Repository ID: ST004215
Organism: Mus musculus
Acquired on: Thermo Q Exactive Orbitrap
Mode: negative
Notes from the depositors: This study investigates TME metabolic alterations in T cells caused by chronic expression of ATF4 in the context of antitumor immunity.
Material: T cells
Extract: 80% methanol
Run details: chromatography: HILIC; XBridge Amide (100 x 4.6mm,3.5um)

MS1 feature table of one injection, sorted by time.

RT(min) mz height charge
10.15 272.089 5.8e4 -
10.15 440.098 5.6e4 -
10.15 129.032 5.1e4 -
10.15 281.979 3.8e4 -
10.15 142.041 3.6e4 -
10.15 114.998 3.3e4 -
10.15 152.046 3.1e4 -
10.15 200.129 2.9e4 -
10.15 260.161 2.9e4 -
10.15 124.004 2.8e4 -
10.15 165.023 2.7e4 -
10.15 61.020 2.7e4 -
10.15 116.057 2.4e4 -
10.15 255.135 2.3e4 -
10.17 344.033 3.0e5 1
10.17 146.040 2.8e5 -
10.17 228.049 2.8e5 -
10.17 267.036 2.5e5 -
10.17 168.028 1.8e5 -
10.17 315.081 1.6e5 -
10.17 274.025 1.3e5 -
10.17 145.998 1.2e5 -
10.17 318.023 1.1e5 -
10.17 72.993 1.1e5 -
10.17 302.049 6.9e4 -
10.17 149.047 6.4e4 -
10.17 478.054 6.0e4 -
10.17 129.051 4.7e4 -
10.17 212.104 4.4e4 -
10.17 192.088 3.2e4 -
10.17 190.051 2.7e4 -
10.17 199.134 2.6e4 -
10.20 133.031 1.5e5 -
10.20 233.104 1.3e5 -
10.20 116.067 9.9e4 -
10.20 128.030 9.5e4 -
10.20 266.005 6.4e4 -
10.20 200.140 4.6e4 -
10.20 181.062 4.0e4 -
10.20 116.038 3.8e4 -
10.20 237.061 3.6e4 -
10.20 87.045 2.9e4 -
10.20 161.082 2.6e4 -
10.20 282.252 2.4e4 -
10.20 117.008 2.3e4 -
10.20 380.010 2.2e4 -
10.23 172.002 1.7e5 -
10.23 231.032 8.8e4 -
10.23 204.004 5.3e4 -
10.23 145.087 4.1e4 -
10.23 353.037 3.9e4 -
10.23 217.119 3.5e4 -
10.23 171.139 2.8e4 -
10.26 89.022 4.0e5 -
10.26 130.082 2.9e5 -
10.26 89.002 1.9e5 -
10.26 132.855 1.7e5 -
10.26 178.051 3.0e4 -
10.29 89.113 1.7e5 -
10.29 229.083 3.1e4 -
10.29 123.020 2.9e4 -
10.29 112.052 2.3e4 -
10.29 130.066 2.3e4 -
10.31 156.028 2.2e5 -
10.31 132.971 1.4e5 -
10.31 89.001 1.4e5 -
10.31 130.071 7.6e4 -
10.31 211.109 4.9e4 -
10.31 157.098 4.0e4 -
10.31 189.088 2.6e4 -
10.31 201.088 2.5e4 -
10.31 116.085 2.3e4 -
10.34 118.076 3.8e4 -
10.37 129.019 3.0e5 1
10.37 146.051 2.0e5 -
10.37 293.099 1.3e5 -
10.37 184.002 1.1e5 -
10.37 236.988 8.6e4 -
10.37 491.085 7.2e4 -
10.37 513.067 5.7e4 -
10.37 219.978 5.7e4 -
10.37 193.098 4.7e4 -
10.37 309.076 4.6e4 -
10.37 104.043 3.7e4 -
10.37 279.035 3.0e4 -
10.37 127.883 2.7e4 -
10.37 148.053 2.7e4 -
10.40 382.550 3.2e5 2
10.40 102.056 2.0e5 -
10.40 244.023 1.7e5 -
10.40 146.041 1.7e5 -
10.40 175.036 1.6e5 -
10.40 331.055 1.5e5 -
10.40 146.054 1.2e5 -
10.40 191.020 1.1e5 -
10.40 146.093 1.0e5 -
10.40 146.025 7.2e4 -
10.40 317.039 6.8e4 -
10.40 164.039 4.6e4 -
10.40 112.023 4.3e4 -
10.40 179.083 3.4e4 -
10.40 151.024 3.1e4 -
10.40 221.975 2.6e4 -
10.40 78.986 2.6e4 -
10.40 170.082 2.4e4 -
10.40 146.059 2.2e4 -
10.43 133.010 1.9e5 -
10.43 301.065 6.4e4 -
10.43 403.149 4.1e4 -
10.43 113.061 3.1e4 -
10.43 169.992 2.1e4 -
10.45 133.033 2.9e5 -
10.45 130.070 6.6e4 -
10.45 142.087 5.3e4 -
10.45 96.009 4.7e4 -
10.45 230.007 4.5e4 -
10.45 176.093 2.6e4 -
10.45 131.989 2.0e4 -
10.48 130.051 4.3e5 -
10.48 89.015 8.4e4 -
10.48 174.013 5.4e4 -
10.48 156.998 4.9e4 -
10.48 119.039 4.7e4 -
10.48 141.067 3.7e4 -
10.48 207.089 2.8e4 -
10.48 190.051 2.4e4 -
10.48 143.083 2.3e4 -
10.51 131.046 3.3e5 -
10.51 132.075 2.5e5 -
10.51 116.077 9.3e4 -
10.51 125.024 3.3e4 -
10.51 88.849 2.9e4 -
10.54 127.051 3.2e5 -
10.54 227.065 4.2e4 -
10.54 243.039 3.9e4 -
10.54 90.031 3.3e4 -
10.54 131.060 3.1e4 -
10.54 187.051 2.5e4 -
10.57 242.080 9.8e4 -
10.57 112.937 5.1e4 -
10.57 254.967 2.7e4 -
10.57 138.056 2.3e4 -
10.59 89.034 1.1e5 -
10.59 292.072 5.3e4 -
10.59 156.997 4.5e4 -
10.59 134.054 2.9e4 -
10.59 199.098 2.1e4 -
10.62 89.047 1.8e5 -
10.62 132.049 1.7e5 -
10.62 89.001 1.3e5 -
10.62 130.128 1.3e5 -
10.62 129.061 4.3e4 -
10.62 110.036 3.6e4 -
10.62 234.098 2.7e4 -
10.62 132.013 2.2e4 -
10.62 214.145 2.1e4 -
10.62 126.936 2.1e4 -
10.65 130.083 2.8e5 -
10.65 373.100 1.3e5 -
10.65 88.988 8.8e4 -
10.65 157.062 8.1e4 -
10.65 214.033 7.4e4 -
10.65 132.026 5.1e4 -
10.65 133.027 4.7e4 -
10.65 383.115 4.6e4 -
10.65 161.994 3.2e4 -
10.65 108.045 2.9e4 -
10.65 389.133 2.8e4 -
10.65 177.968 2.5e4 -
10.65 82.030 2.3e4 -
10.65 154.012 2.3e4 -
10.65 259.055 2.3e4 -
10.65 205.963 2.3e4 -
10.65 168.067 2.3e4 -
10.68 202.012 1.2e5 -
10.68 287.050 4.7e4 -
10.68 303.024 3.8e4 -
10.68 180.078 2.7e4 -
10.68 198.150 2.5e4 -
10.68 163.015 2.2e4 -
10.71 302.533 4.3e5 2
10.71 131.035 3.1e5 1
10.71 186.038 1.5e5 -
10.71 130.047 1.2e5 -
10.71 133.010 1.1e5 -
10.71 116.067 9.5e4 -
10.71 132.025 6.1e4 -
10.71 147.045 5.7e4 -
10.71 131.040 5.0e4 -
10.71 119.030 4.7e4 -
10.71 133.076 3.3e4 -
10.71 189.989 3.0e4 -
10.71 207.051 2.8e4 -
10.71 231.060 2.7e4 -
10.71 170.046 2.6e4 -
10.71 195.077 2.1e4 -
10.73 628.059 1.0e5 -
10.73 72.009 7.2e4 -
10.73 286.065 3.5e4 -
10.73 132.974 3.1e4 -
10.73 302.040 2.9e4 -
10.73 137.044 2.7e4 -
10.76 114.020 3.5e5 -
10.76 129.019 3.0e5 -
10.76 644.033 1.1e5 -
10.76 346.056 8.5e4 -
10.76 167.023 6.2e4 -
10.76 131.006 2.5e4 -
10.79 213.049 1.9e5 -
10.79 145.014 1.2e5 -
10.79 132.043 7.8e4 -
10.79 263.099 5.3e4 -
10.79 274.045 3.9e4 -
10.79 191.002 2.9e4 -
10.79 200.129 2.3e4 -
10.82 89.022 3.9e5 -
10.82 130.083 2.8e5 -
10.82 89.047 1.9e5 -
10.82 229.023 1.5e5 -
10.82 130.127 1.3e5 -
10.82 95.025 1.1e5 -
10.82 147.045 6.8e4 -
10.82 131.051 6.6e4 -
10.82 131.042 5.8e4 -
10.82 204.979 5.4e4 -
10.82 116.106 4.8e4 -
10.82 156.998 4.5e4 -
10.82 301.055 4.3e4 -
10.82 258.071 3.6e4 -
10.82 134.054 3.0e4 -
10.82 146.102 2.9e4 -
10.82 131.204 2.9e4 -
10.82 112.015 2.6e4 -
10.85 285.082 6.4e4 -
10.85 131.054 3.8e4 -
10.85 145.041 2.6e4 -
10.85 114.039 2.6e4 -
10.85 119.070 2.2e4 -
10.88 89.034 1.1e5 -
10.88 238.892 8.2e4 -
10.88 189.005 6.6e4 -
10.88 129.061 3.9e4 -
10.88 123.009 2.6e4 -
10.90 89.015 1.0e5 -
10.90 116.076 9.1e4 -
10.90 130.070 6.8e4 -
10.90 112.937 5.1e4 -
10.90 101.061 3.5e4 -
10.90 170.082 2.5e4 -
10.93 131.060 3.9e4 -
10.93 203.067 2.9e4 -
10.93 250.981 2.8e4 -
10.93 237.061 2.6e4 -
10.93 127.883 2.2e4 -
10.93 158.061 2.1e4 -
10.93 118.898 2.1e4 -
10.96 120.038 2.8e5 -
10.96 174.088 1.6e5 -
10.96 130.098 4.9e4 -
10.96 332.031 3.5e4 -
10.96 295.140 2.8e4 -
10.96 88.849 2.4e4 -
10.96 117.078 2.1e4 -
10.96 126.936 2.1e4 -
10.96 220.971 2.0e4 -
10.96 189.067 2.0e4 -
10.99 179.083 2.8e4 -
10.99 94.030 2.2e4 -
11.02 98.967 1.7e5 -
11.02 94.981 8.5e4 -
11.02 337.055 5.2e4 -
11.02 171.139 3.2e4 -
11.02 152.035 3.2e4 -
11.02 156.030 2.7e4 -
11.02 171.041 2.7e4 -
11.02 303.083 2.7e4 -
11.05 89.002 1.8e5 -
11.05 89.114 1.7e5 -
11.05 535.036 3.1e4 -
11.05 260.112 3.0e4 -
11.05 152.064 2.6e4 -
11.05 112.052 2.5e4 -
11.05 267.233 2.4e4 -
11.05 124.002 2.4e4 -
11.07 116.068 9.4e4 -
11.07 61.988 9.2e4 -
11.07 178.963 6.5e4 -
11.07 128.031 6.4e4 -
11.07 119.031 4.9e4 -
11.07 168.991 4.2e4 -
11.07 129.051 4.1e4 -
11.07 116.929 2.9e4 -
11.07 184.061 2.7e4 -
11.07 199.097 2.4e4 -
11.10 130.082 3.3e5 -
11.10 98.967 1.8e5 -
11.10 134.895 1.7e5 -
11.10 613.143 1.5e5 1
11.10 130.128 1.2e5 -
11.10 136.892 6.1e4 -
11.10 98.956 5.0e4 -
11.10 165.019 4.7e4 -
11.10 208.934 4.0e4 -
11.10 154.919 3.3e4 -
11.10 311.110 2.7e4 -
11.13 129.019 3.7e5 -
11.13 118.969 4.5e4 -
11.13 166.984 3.9e4 -
11.13 313.044 3.7e4 -
11.13 160.911 2.8e4 -
11.13 158.912 2.4e4 -
11.13 222.062 2.3e4 -
11.13 225.061 2.2e4 -
11.13 214.145 2.1e4 -
11.13 284.098 2.1e4 -
11.16 89.022 4.0e5 -
11.16 116.067 8.5e4 -
11.16 229.012 4.8e4 -
11.16 172.958 3.9e4 -
11.16 130.957 3.0e4 -
11.16 108.902 2.9e4 -
11.16 143.108 2.7e4 -
11.16 132.067 2.6e4 -
11.16 138.056 2.5e4 -
11.16 201.113 2.5e4 -
11.16 132.038 2.1e4 -
11.19 120.038 2.6e5 -
11.19 129.933 1.2e5 -
11.19 99.006 7.9e4 -
11.19 110.985 5.8e4 -
11.19 156.001 4.9e4 -
11.19 129.032 2.7e4 -
11.22 130.105 5.8e4 -
11.22 243.098 4.3e4 -
11.22 205.072 3.0e4 -
11.24 144.045 2.3e5 -
11.24 89.034 1.1e5 -
11.24 347.040 3.6e4 -
11.24 76.012 2.8e4 -
11.24 698.081 2.3e4 -
11.24 157.070 2.1e4 -
11.27 130.071 6.0e4 -
11.27 540.053 5.1e4 -
11.30 603.004 2.0e5 -
11.30 89.047 1.8e5 -
11.30 89.015 8.8e4 -
11.30 119.039 4.3e4 -
11.30 88.849 3.5e4 -
11.30 129.210 3.2e4 -
11.30 115.942 2.7e4 -
11.30 132.012 2.1e4 -
11.30 141.062 2.1e4 -
11.30 124.052 2.0e4 -
11.33 194.937 1.7e5 -
11.33 130.127 1.2e5 -
11.33 269.088 6.0e4 -
11.33 330.870 5.9e4 -
11.33 159.103 4.8e4 -
11.33 232.893 4.2e4 -
11.33 173.005 3.5e4 -
11.33 241.181 3.1e4 -
11.36 333.059 1.6e5 -
11.36 208.073 4.3e4 -
11.36 136.007 2.9e4 -
11.36 217.119 2.8e4 -
11.36 143.083 2.6e4 -
11.39 162.957 7.1e4 -
11.39 192.957 4.4e4 -
11.39 604.008 4.2e4 -
11.39 293.176 3.9e4 -
11.39 108.902 3.8e4 -
11.39 257.162 3.4e4 -
11.41 65.014 3.2e5 -
11.41 181.072 9.0e4 -
11.41 97.977 5.9e4 -
11.41 144.042 3.8e4 -
11.41 234.098 3.7e4 -
11.41 149.025 3.0e4 -
11.41 388.912 2.6e4 -
11.44 151.061 3.8e5 -
11.44 137.036 1.2e5 -
11.44 490.857 8.5e4 -
11.44 286.890 6.5e4 -
11.44 700.985 5.5e4 -
11.44 492.855 4.8e4 -
11.44 202.012 4.4e4 -
11.44 108.045 2.9e4 -
11.44 191.108 2.0e4 -
11.47 156.783 3.4e5 -
11.47 89.113 3.2e5 -
11.47 210.028 2.5e5 -
11.47 116.067 1.0e5 -
11.47 217.012 5.8e4 -
11.47 158.982 5.8e4 -
11.47 232.921 5.4e4 -
11.47 154.062 5.3e4 -
11.47 384.867 3.4e4 -
11.47 129.032 3.4e4 -
11.47 159.043 2.4e4 -
11.50 156.938 3.2e5 -
